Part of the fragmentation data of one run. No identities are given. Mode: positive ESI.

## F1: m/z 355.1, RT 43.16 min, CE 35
299.1 : 100

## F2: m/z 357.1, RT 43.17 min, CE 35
301.1 : 100
300.3 : 19
299.2 : 4

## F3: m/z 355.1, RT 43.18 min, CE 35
299.1 : 100

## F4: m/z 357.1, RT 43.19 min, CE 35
301.1 : 100
300.2 : 31
299.2 : 6

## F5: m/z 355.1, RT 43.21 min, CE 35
299.1 : 100

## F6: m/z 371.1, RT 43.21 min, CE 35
315.1 : 100

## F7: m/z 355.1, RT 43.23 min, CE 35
299.1 : 100

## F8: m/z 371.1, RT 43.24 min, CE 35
315.1 : 100

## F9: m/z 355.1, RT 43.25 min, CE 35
299.1 : 100

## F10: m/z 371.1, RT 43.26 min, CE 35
315.1 : 100

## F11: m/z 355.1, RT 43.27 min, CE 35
299.1 : 100

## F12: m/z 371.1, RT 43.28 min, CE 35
315.1 : 100

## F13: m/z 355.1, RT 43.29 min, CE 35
299.1 : 100

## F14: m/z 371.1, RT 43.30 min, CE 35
315.1 : 100

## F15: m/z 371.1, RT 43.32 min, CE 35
315.1 : 100

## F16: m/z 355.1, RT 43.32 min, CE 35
299.1 : 100

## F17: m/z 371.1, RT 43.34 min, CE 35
315.1 : 100

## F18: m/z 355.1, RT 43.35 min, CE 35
299.1 : 100

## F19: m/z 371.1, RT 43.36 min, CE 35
315.1 : 100

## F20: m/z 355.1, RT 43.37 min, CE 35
299.1 : 100

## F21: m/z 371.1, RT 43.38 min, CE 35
315.1 : 100

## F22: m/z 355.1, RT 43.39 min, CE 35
299.1 : 100

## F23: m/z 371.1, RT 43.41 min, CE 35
315.1 : 100

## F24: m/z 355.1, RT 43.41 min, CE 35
299.1 : 100

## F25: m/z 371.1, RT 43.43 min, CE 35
315.1 : 100

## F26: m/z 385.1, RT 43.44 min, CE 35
329.1 : 100
317.1 : 42
370.2 : 12
314.1 : 3

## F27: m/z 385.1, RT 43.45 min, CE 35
329.1 : 100
317.1 : 44
370.1 : 11
314.1 : 3

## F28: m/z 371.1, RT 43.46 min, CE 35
315.1 : 100

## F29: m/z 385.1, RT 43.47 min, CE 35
329.1 : 100
317.1 : 44
370.1 : 11
314.1 : 3

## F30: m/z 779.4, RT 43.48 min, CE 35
693.4 : 100
761.4 : 23
551.3 : 14
469.2 : 11
681.4 : 4
663.3 : 2

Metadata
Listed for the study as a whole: Glycyrrhiza glabra, Glycyrrhiza pallidiflora, Glycyrrhiza uralensis
Mass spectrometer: LTQ-FT (Thermo Fisher Scientific)
Sample: tissue: leaf; isolate: KDRI2022_SE34_GU0001; organism: Glycyrrhiza uralensis
Study: Comparison of leaf metabolits among Glycyrrhiza species
Accession: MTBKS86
